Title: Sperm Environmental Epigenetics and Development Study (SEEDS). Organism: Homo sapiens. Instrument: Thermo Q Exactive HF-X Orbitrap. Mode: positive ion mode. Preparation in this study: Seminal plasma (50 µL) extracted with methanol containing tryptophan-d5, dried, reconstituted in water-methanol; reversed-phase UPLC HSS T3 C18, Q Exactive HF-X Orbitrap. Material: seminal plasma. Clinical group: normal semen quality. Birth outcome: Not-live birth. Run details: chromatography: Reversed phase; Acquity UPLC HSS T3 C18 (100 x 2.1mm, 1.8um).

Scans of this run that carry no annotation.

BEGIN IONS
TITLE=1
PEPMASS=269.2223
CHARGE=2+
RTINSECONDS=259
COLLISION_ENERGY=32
58.065 26
84.081 23
98.096 5
112.112 37
129.138 3
165.133 4
167.129 3
174.138 5
195.660 6
207.138 5
214.168 9
223.173 6
242.697 9
251.704 39
252.205 12
260.216 18
260.709 94
261.211 30
261.269 3
269.222 100
301.218 4
319.230 5
391.294 10
392.281 8
409.306 24
410.308 5
480.377 10
END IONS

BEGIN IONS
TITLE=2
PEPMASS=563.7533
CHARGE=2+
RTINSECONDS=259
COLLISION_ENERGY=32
84.044 15
101.071 6
102.055 7
112.051 11
129.102 8
130.050 14
147.077 14
169.059 3
217.083 3
227.066 3
234.110 4
256.087 6
337.153 3
355.160 18
441.718 13
442.219 3
470.195 3
478.272 3
499.233 9
499.730 4
550.255 4
554.747 41
555.248 20
563.754 100
598.282 5
726.351 6
754.336 3
776.309 3
END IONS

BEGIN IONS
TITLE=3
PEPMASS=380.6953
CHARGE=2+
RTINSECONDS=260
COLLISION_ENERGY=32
55.055 7
70.065 5
72.081 100
84.045 9
102.055 11
112.087 5
115.087 3
130.050 4
183.113 8
201.123 36
229.119 15
239.149 8
259.094 4
380.693 3
416.177 5
433.201 5
532.274 38
533.267 7
661.313 16
662.309 4
END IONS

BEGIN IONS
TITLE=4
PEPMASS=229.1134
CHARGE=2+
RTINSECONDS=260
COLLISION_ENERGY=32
70.065 4
110.071 13
120.081 100
121.084 7
166.061 8
207.125 4
213.098 20
223.083 13
235.119 15
292.141 9
310.151 10
END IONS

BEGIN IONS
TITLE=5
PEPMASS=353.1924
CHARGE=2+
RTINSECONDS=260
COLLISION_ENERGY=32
60.045 62
70.029 6
84.045 8
84.081 34
86.096 26
102.055 5
105.066 62
129.102 100
132.102 12
140.071 5
147.113 5
164.034 5
181.061 18
199.071 9
203.103 6
216.098 38
240.134 18
243.170 5
260.197 27
300.672 6
321.159 8
335.675 13
344.187 19
344.680 20
353.190 8
490.287 30
491.285 6
601.311 5
END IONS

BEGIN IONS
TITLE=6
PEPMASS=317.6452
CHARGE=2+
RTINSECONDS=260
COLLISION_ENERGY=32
56.050 34
69.070 19
72.081 28
74.060 100
84.045 62
85.028 24
86.096 13
97.065 18
110.072 75
115.075 20
134.046 18
136.077 11
166.061 20
205.081 20
209.139 23
228.115 15
237.128 26
241.108 37
273.135 14
284.104 23
301.129 84
302.134 12
308.643 11
317.647 16
370.170 19
400.198 21
402.180 11
533.237 30
END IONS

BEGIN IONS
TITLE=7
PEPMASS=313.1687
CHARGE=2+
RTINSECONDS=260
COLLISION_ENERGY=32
56.050 18
70.065 26
74.060 93
84.044 26
86.097 6
91.054 9
110.071 100
116.071 15
143.082 11
149.024 5
161.092 32
166.062 9
187.108 53
189.087 11
223.155 7
234.123 9
235.121 7
251.150 31
281.052 13
282.153 11
288.145 5
290.162 5
299.062 48
320.172 18
324.167 9
338.183 32
437.250 11
524.284 17
END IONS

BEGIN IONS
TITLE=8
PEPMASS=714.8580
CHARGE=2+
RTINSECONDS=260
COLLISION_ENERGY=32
101.071 4
110.071 18
129.102 6
130.050 8
147.077 14
195.087 8
218.114 3
290.162 3
308.172 3
362.168 3
520.270 3
563.287 6
563.786 13
564.284 4
576.310 3
577.300 3
577.785 2
620.800 3
621.300 9
621.796 3
641.825 3
670.817 5
696.814 3
705.340 4
705.835 7
706.339 4
714.848 100
964.502 3
END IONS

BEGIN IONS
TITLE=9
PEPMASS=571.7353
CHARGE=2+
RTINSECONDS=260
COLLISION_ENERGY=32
84.044 41
84.081 57
86.096 66
101.071 36
105.066 23
110.071 96
129.102 90
156.078 18
157.097 25
185.092 20
216.098 20
226.116 18
449.698 35
498.231 19
507.212 22
530.263 21
530.600 16
535.936 63
536.273 58
536.597 27
562.730 86
563.226 49
564.946 16
565.282 26
565.610 19
571.738 100
686.340 17
807.891 17
END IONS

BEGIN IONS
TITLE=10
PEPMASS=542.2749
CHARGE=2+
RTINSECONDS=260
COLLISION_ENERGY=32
84.044 4
84.081 5
86.096 5
110.071 49
112.088 4
116.070 3
129.102 8
156.077 4
171.150 26
183.114 4
199.146 11
201.123 4
213.162 4
225.096 4
229.117 4
239.152 3
243.110 5
267.110 3
475.757 8
489.752 6
492.744 5
533.271 9
533.768 7
542.275 100
756.372 4
841.435 6
867.376 3
885.401 12
END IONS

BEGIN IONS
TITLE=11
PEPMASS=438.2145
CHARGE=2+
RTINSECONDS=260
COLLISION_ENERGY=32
70.029 15
70.065 58
72.081 68
72.648 17
74.060 49
84.045 98
84.081 63
86.096 100
101.070 18
106.980 16
110.071 55
112.088 20
129.103 89
132.101 46
216.101 15
225.986 15
247.127 23
302.761 21
302.828 20
337.158 18
355.165 32
372.664 37
400.713 25
415.211 20
438.219 35
539.248 21
629.299 23
857.873 15
END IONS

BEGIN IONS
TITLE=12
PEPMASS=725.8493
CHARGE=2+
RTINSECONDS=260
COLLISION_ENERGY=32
110.071 20
129.103 3
130.049 2
147.076 3
167.092 3
195.088 11
290.161 5
632.297 3
652.815 2
657.319 2
671.279 2
672.803 2
680.272 3
689.276 4
689.767 3
698.285 4
698.776 3
707.296 5
707.794 3
715.329 3
716.313 8
716.826 7
717.326 4
725.847 100
928.400 3
1143.537 3
1256.627 2
1313.603 3
END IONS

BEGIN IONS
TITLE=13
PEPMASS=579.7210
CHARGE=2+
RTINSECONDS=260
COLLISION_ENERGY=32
84.045 35
84.081 33
86.096 29
101.071 29
105.065 12
110.072 100
129.103 42
130.051 16
147.077 30
156.077 26
187.146 35
201.125 30
209.096 11
226.119 12
234.112 11
337.153 12
355.164 14
367.209 10
471.704 32
472.206 53
497.702 14
506.211 14
506.716 18
530.943 11
561.664 25
561.966 14
570.715 75
571.231 11
END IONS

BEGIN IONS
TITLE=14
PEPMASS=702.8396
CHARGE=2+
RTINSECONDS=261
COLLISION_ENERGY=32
101.071 4
102.055 2
129.102 8
141.066 4
145.061 2
159.077 5
187.072 3
213.123 2
216.098 2
226.118 2
239.150 3
240.134 3
244.131 2
355.164 4
465.244 2
465.740 2
477.241 5
552.294 8
552.793 3
576.311 8
609.808 9
610.302 4
691.338 8
693.831 2
694.327 3
702.841 100
819.433 6
947.494 5
END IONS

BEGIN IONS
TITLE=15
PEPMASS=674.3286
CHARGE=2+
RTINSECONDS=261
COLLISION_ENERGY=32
101.071 5
102.055 2
129.102 10
181.061 2
187.109 3
216.098 3
239.149 2
240.135 3
244.128 2
245.124 2
337.150 2
355.159 9
373.181 3
390.209 2
465.245 3
477.244 5
489.277 2
552.299 10
552.798 6
576.313 10
587.290 2
609.809 3
665.321 23
665.827 13
674.326 100
691.336 9
819.424 6
947.476 3
END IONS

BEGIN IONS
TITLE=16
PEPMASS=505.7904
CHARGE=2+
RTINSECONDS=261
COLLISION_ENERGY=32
70.065 4
84.081 14
86.097 2
112.088 2
116.071 8
129.102 34
139.087 2
141.103 2
197.103 3
214.125 3
216.134 2
222.124 3
240.134 4
279.145 2
386.227 4
391.717 3
434.261 4
434.767 1
442.277 8
443.285 1
448.260 4
457.266 2
496.786 3
497.286 2
505.791 100
570.372 3
657.402 2
771.446 4
END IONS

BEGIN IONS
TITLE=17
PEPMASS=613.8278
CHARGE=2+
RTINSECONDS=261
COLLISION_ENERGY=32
112.088 2
129.102 31
139.086 2
141.102 2
148.061 1
157.097 2
185.092 3
197.104 3
198.125 1
214.126 3
216.135 2
222.124 4
235.092 3
240.134 4
279.146 2
332.145 7
434.261 2
494.265 3
540.303 2
549.307 2
604.823 3
605.322 3
613.829 100
658.353 7
659.352 2
786.448 2
867.518 2
987.522 2
END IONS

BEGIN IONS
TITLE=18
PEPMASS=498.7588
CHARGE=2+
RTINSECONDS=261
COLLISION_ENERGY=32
70.065 24
72.081 75
84.044 41
84.081 36
101.071 7
102.055 21
110.071 47
112.087 6
129.103 23
130.050 42
147.076 14
153.101 6
156.076 37
170.044 10
171.149 52
187.071 14
195.078 7
199.144 16
201.123 6
302.802 7
449.224 16
498.759 100
661.310 7
669.331 9
694.815 6
703.323 7
798.371 19
799.389 8
END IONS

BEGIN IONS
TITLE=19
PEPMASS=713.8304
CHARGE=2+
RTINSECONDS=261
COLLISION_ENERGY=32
110.071 4
112.087 1
129.102 3
159.077 1
324.083 2
478.275 1
489.283 1
519.772 3
550.269 2
554.279 2
554.783 1
563.286 14
563.782 5
576.305 4
577.294 2
612.293 2
620.799 11
621.303 4
661.308 2
670.317 4
670.826 2
679.855 2
696.308 2
704.825 5
705.315 4
713.833 100
851.358 2
964.488 2
END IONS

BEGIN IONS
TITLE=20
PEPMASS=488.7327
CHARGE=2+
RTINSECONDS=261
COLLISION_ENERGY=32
70.066 13
72.081 100
84.045 31
84.081 20
101.071 13
102.055 17
106.050 51
110.071 7
129.103 46
181.061 8
222.125 8
226.119 7
239.150 10
240.134 16
244.130 7
284.088 10
337.153 16
355.161 45
356.159 8
372.187 7
383.158 15
448.240 8
482.201 15
488.734 8
576.302 12
754.336 26
755.327 8
853.404 8
END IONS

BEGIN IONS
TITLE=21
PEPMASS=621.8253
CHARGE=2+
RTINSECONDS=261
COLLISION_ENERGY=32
100.076 3
112.087 2
128.070 2
129.102 8
145.098 5
167.082 1
185.092 2
193.097 2
197.103 1
210.123 2
221.095 2
235.092 2
238.119 6
256.130 2
295.141 1
332.142 4
494.266 4
557.303 2
563.780 3
577.785 1
612.811 4
613.311 2
621.824 100
658.352 6
659.362 2
786.450 2
911.505 2
987.531 3
END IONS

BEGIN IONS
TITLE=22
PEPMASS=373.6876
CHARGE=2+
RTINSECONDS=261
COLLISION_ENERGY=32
55.055 13
67.346 6
70.065 20
72.081 100
84.044 13
84.080 33
85.083 7
86.096 7
112.087 8
115.086 9
129.102 22
130.105 7
148.060 8
187.106 8
215.100 9
215.992 9
239.138 7
286.151 22
302.807 9
367.202 11
487.961 7
532.270 14
647.303 22
END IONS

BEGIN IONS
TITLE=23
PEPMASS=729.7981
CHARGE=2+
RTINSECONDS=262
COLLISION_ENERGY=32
112.087 5
129.103 7
372.201 5
459.237 4
477.243 11
576.310 6
579.248 7
614.262 6
627.767 7
636.763 6
667.791 5
668.264 4
676.297 5
677.294 5
678.307 4
691.344 6
692.297 5
698.306 6
698.804 7
702.795 6
703.268 7
707.292 7
711.787 15
712.289 11
720.296 11
720.795 47
721.281 21
729.802 100
END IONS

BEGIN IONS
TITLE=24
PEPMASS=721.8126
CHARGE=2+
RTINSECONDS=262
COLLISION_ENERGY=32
110.072 13
129.103 6
205.085 5
497.740 2
505.793 5
506.297 2
548.224 2
556.263 3
571.269 8
576.288 3
596.265 3
619.769 3
620.271 3
628.776 8
629.287 5
639.290 3
652.790 3
669.294 6
681.810 2
686.352 8
686.860 5
697.804 2
704.311 4
712.813 19
713.299 14
721.818 100
965.485 3
1010.577 5
END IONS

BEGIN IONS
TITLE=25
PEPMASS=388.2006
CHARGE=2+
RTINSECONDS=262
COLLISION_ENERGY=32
74.060 5
83.061 15
84.044 46
86.097 23
101.071 13
128.082 26
129.066 55
132.102 33
146.092 14
167.083 4
195.076 11
197.128 15
203.102 4
211.119 25
212.103 24
223.072 7
239.114 29
240.098 100
242.150 10
243.134 23
257.124 20
308.161 5
353.183 14
354.166 15
370.209 91
371.192 17
545.307 3
END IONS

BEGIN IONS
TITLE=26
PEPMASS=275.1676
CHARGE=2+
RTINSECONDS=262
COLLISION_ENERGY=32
83.060 4
84.080 5
109.063 4
110.072 21
192.125 4
234.154 25
234.651 7
243.160 68
243.658 27
244.151 3
252.165 90
252.667 24
260.897 3
266.163 18
266.664 5
275.167 100
336.672 3
376.245 6
END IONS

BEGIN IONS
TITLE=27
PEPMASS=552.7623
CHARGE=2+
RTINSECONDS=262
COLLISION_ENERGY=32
84.044 45
84.081 35
101.071 46
102.054 15
110.072 31
129.102 100
130.050 45
147.076 65
157.097 13
187.105 12
199.069 10
216.096 11
217.081 11
226.116 10
234.108 40
237.129 13
239.146 14
240.135 20
337.148 12
355.162 37
465.728 9
477.232 12
576.300 22
691.342 28
710.850 9
754.323 11
819.417 10
853.393 14
END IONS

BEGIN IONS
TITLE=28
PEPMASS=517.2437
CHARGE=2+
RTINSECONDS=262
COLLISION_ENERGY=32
72.081 100
84.044 36
84.081 46
101.071 19
102.055 43
106.050 69
116.071 25
124.039 24
129.102 96
141.066 77
159.077 98
187.072 66
226.119 20
239.149 20
240.136 28
244.130 16
272.126 18
355.163 20
448.240 23
450.725 59
451.229 29
468.262 29
508.265 28
508.769 17
643.305 22
742.368 17
829.374 23
847.404 28
END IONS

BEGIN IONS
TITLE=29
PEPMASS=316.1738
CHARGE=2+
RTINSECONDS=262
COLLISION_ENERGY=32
55.054 7
70.065 14
72.081 100
84.044 5
84.081 10
102.055 6
112.086 4
115.087 5
129.102 8
175.119 4
183.113 8
201.123 27
229.118 10
239.150 5
256.174 3
274.188 10
287.134 9
304.161 3
316.178 9
385.218 4
403.230 44
404.234 8
514.258 5
532.274 30
533.273 6
END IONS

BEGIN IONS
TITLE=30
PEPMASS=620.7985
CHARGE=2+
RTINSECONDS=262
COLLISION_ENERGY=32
94.030 5
129.103 9
216.265 6
563.277 14
612.285 8
620.801 100
END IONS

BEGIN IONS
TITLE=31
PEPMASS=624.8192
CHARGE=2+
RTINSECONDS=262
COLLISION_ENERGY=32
129.102 4
156.189 1
156.222 1
222.124 1
240.136 1
332.145 1
354.121 2
467.215 1
516.782 1
542.782 1
551.296 1
551.786 1
560.297 9
560.801 4
607.303 1
609.816 1
615.819 2
616.309 4
616.802 1
624.820 100
663.311 1
872.489 1
1226.659 1
END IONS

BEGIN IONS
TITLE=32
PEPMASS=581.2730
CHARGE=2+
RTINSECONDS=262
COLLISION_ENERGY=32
84.044 37
84.081 17
101.071 18
102.055 28
124.040 14
129.102 30
130.050 62
141.066 43
147.077 100
159.077 53
187.072 39
199.071 11
217.082 21
226.119 12
234.109 79
239.150 12
240.134 15
244.130 10
272.124 12
355.163 17
488.242 20
576.298 16
581.272 32
704.356 23
742.374 10
928.436 24
975.475 15
1015.469 15
END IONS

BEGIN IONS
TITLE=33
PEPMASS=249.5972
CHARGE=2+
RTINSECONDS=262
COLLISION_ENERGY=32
72.081 6
84.045 12
102.055 4
154.058 15
162.073 5
163.063 11
167.562 8
171.078 7
175.577 4
176.568 16
184.584 6
203.593 3
212.597 11
226.594 100
227.095 18
240.590 4
249.597 39
325.120 3
369.143 7
END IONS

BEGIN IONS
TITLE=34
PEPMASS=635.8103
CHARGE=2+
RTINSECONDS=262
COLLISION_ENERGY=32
129.103 4
222.123 3
371.202 2
553.264 4
556.283 4
562.272 5
562.772 5
571.290 13
571.790 6
584.767 2
593.770 3
599.768 3
600.266 2
602.775 2
608.772 4
611.791 3
612.283 2
616.799 2
617.780 6
618.282 4
620.805 5
621.303 3
625.807 6
626.308 6
626.791 15
627.294 14
627.790 3
635.810 100
END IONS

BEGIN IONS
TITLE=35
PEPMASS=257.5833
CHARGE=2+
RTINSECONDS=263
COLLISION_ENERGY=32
56.050 7
72.081 55
84.044 89
102.055 77
104.107 10
130.050 18
158.986 9
162.043 19
170.059 11
171.049 87
171.551 7
184.554 18
185.047 14
199.016 15
205.578 100
206.079 19
220.584 19
234.581 46
235.083 10
240.042 15
257.585 8
322.085 23
339.111 50
340.100 15
341.090 27
367.109 20
369.086 9
385.117 10
END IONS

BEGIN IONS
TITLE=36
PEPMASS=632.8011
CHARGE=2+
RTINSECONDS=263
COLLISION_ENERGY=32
129.102 5
371.202 2
529.265 2
529.761 2
535.263 2
535.763 2
538.270 3
544.269 5
544.768 2
553.275 4
559.268 2
559.774 2
568.282 5
568.779 3
593.787 2
594.281 2
599.793 2
600.281 2
602.793 2
608.793 6
609.288 4
614.791 2
615.283 2
617.796 10
618.292 4
623.797 12
624.294 8
632.802 100
END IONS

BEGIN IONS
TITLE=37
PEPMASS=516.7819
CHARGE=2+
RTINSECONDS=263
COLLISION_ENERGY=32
72.081 5
84.045 2
84.081 4
86.097 1
102.055 2
106.050 3
112.087 3
116.071 4
124.039 1
129.102 8
129.185 1
141.065 3
159.077 5
187.072 3
222.124 1
240.134 2
355.159 1
402.710 2
436.738 1
450.731 5
468.254 4
468.755 2
507.774 1
508.271 3
516.782 100
643.306 1
847.406 1
1010.572 3
END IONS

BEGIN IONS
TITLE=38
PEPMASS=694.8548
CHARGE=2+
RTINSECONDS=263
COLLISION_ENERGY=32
129.103 28
185.092 7
197.105 6
210.112 7
235.093 8
332.145 18
613.828 21
614.320 11
625.829 89
626.327 41
634.835 12
635.326 8
637.823 9
643.826 7
646.837 24
647.336 13
652.834 52
653.337 28
658.362 15
658.834 45
659.337 26
667.839 75
668.341 44
676.844 28
677.341 17
685.850 100
686.349 52
694.854 23
END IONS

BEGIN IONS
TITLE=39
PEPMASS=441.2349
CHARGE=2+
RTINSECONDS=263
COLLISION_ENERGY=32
70.065 31
84.044 4
84.081 28
110.072 15
120.081 14
129.102 39
153.102 4
166.061 4
171.114 6
186.124 8
187.108 4
195.087 5
202.081 4
204.135 10
207.125 8
231.113 11
235.120 10
240.134 5
263.658 4
274.667 4
279.145 4
303.178 4
312.184 14
389.251 7
403.717 7
423.201 14
441.230 100
493.220 4
END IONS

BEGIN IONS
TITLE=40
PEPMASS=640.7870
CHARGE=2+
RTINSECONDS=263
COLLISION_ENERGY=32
129.102 26
197.103 7
240.135 8
294.054 6
312.063 7
371.204 10
372.191 7
439.207 7
558.771 13
564.771 9
565.274 7
573.777 17
574.275 12
588.778 7
607.769 8
610.273 7
616.278 14
616.776 22
617.276 10
622.778 12
623.281 8
625.280 18
625.782 20
626.281 10
631.285 9
631.783 50
632.283 27
640.788 100
END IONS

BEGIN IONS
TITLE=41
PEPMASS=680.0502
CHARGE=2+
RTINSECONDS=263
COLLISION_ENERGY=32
110.071 65
126.056 17
129.102 36
144.065 17
186.077 23
209.139 12
237.126 18
402.179 15
603.030 12
603.272 17
614.324 13
625.827 100
626.333 62
643.822 34
644.319 21
646.834 15
652.834 53
653.333 41
658.346 21
661.833 35
662.341 37
670.287 13
670.849 58
671.341 29
803.688 30
804.020 35
804.343 15
1103.521 14
END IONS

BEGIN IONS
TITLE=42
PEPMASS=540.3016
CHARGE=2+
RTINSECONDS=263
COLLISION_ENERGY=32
84.081 17
112.088 3
115.087 3
129.102 41
139.086 3
141.102 2
157.097 3
171.113 3
197.104 2
214.124 3
216.135 2
222.123 4
240.134 7
391.717 3
434.262 5
434.763 2
448.258 2
483.303 3
483.760 4
484.263 2
517.300 14
517.798 7
526.302 10
526.804 4
531.297 20
531.797 12
540.302 100
840.467 4
END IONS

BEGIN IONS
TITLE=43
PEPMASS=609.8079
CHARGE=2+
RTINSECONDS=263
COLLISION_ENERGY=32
101.071 8
110.071 6
129.102 14
145.061 2
173.058 2
187.147 2
215.775 2
216.097 3
226.121 3
233.509 2
239.151 4
240.137 4
244.135 3
272.123 2
355.168 3
465.242 3
477.246 5
552.294 6
576.306 9
601.297 9
609.807 100
691.341 10
784.873 3
819.430 8
930.446 2
END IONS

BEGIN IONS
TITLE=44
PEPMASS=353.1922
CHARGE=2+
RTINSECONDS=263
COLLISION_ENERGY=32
51.038 12
60.045 26
70.065 49
77.801 13
84.044 36
84.080 80
86.096 32
105.066 38
116.071 25
121.860 12
129.102 100
181.061 15
216.097 17
225.351 13
240.135 21
254.110 60
266.665 19
334.496 20
336.173 14
340.498 18
344.184 15
345.843 23
346.500 18
490.288 21
END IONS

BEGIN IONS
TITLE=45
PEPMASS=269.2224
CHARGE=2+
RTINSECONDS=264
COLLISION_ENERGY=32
58.065 30
70.065 4
81.070 8
84.044 11
84.081 49
98.097 6
99.080 4
102.054 8
112.112 41
141.102 31
165.134 4
213.665 5
214.168 7
223.172 8
242.698 8
251.200 14
251.704 40
252.205 7
260.207 31
260.709 91
261.212 25
269.222 100
347.111 5
391.292 8
392.287 8
408.288 6
409.306 18
480.379 8
END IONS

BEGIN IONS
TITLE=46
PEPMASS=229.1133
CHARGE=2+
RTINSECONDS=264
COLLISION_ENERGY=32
70.065 11
72.081 21
84.081 6
86.097 13
102.529 5
110.071 11
116.070 34
120.081 100
121.084 6
156.081 8
166.061 7
192.981 6
196.917 6
210.991 8
212.986 6
213.099 16
223.084 10
230.998 15
235.119 13
247.014 6
292.140 12
310.155 11
330.800 5
439.768 5
END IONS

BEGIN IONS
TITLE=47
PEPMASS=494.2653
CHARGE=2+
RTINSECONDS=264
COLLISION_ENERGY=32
70.065 13
84.044 2
84.081 12
86.096 2
87.055 3
112.088 2
115.050 3
129.102 31
148.061 4
157.098 2
185.092 3
197.103 5
198.124 2
214.129 4
216.135 4
235.093 2
332.145 7
393.729 3
420.740 2
437.244 3
485.262 5
485.756 3
494.265 100
543.303 2
656.391 2
658.354 15
659.352 4
786.446 2
END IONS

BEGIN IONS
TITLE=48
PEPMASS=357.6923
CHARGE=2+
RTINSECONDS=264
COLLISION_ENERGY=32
70.065 100
72.081 5
83.060 4
84.044 16
84.081 18
86.096 17
99.055 6
102.056 5
110.072 98
111.074 5
112.088 5
116.072 7
129.103 32
130.050 10
147.077 5
182.137 6
197.103 5
214.124 5
218.637 14
219.138 4
232.633 5
240.136 5
322.168 4
340.162 6
398.707 10
442.276 11
482.751 9
483.254 6
END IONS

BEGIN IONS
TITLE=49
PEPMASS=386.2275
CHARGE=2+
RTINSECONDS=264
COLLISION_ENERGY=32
60.045 6
70.065 10
72.081 4
84.081 22
86.097 5
87.055 7
110.071 3
115.050 5
116.071 19
129.102 45
197.104 10
214.130 7
216.134 4
229.153 3
272.151 4
277.179 5
285.690 4
329.207 8
337.698 3
357.715 4
363.532 5
363.864 4
377.224 6
379.541 3
386.228 100
442.277 30
443.279 4
570.369 4
END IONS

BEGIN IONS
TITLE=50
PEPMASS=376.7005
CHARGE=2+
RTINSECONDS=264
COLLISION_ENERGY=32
70.065 22
84.044 52
84.081 73
86.096 19
87.055 16
101.070 20
102.055 17
110.071 12
116.070 14
129.102 50
130.050 100
136.076 87
147.077 89
147.138 9
198.122 10
201.122 10
209.094 11
226.118 17
231.085 79
302.803 11
310.142 13
443.257 15
END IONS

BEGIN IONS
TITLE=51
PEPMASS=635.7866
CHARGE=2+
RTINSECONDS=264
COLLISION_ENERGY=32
129.102 12
547.283 10
553.269 12
553.765 11
556.283 31
556.790 15
562.279 27
562.775 28
563.277 15
571.289 100
571.790 60
572.293 15
602.781 9
611.792 16
612.289 17
612.792 9
614.795 9
617.789 21
618.284 18
620.805 38
621.308 27
625.810 13
626.316 11
626.801 76
627.296 89
627.797 42
628.301 10
762.394 10
END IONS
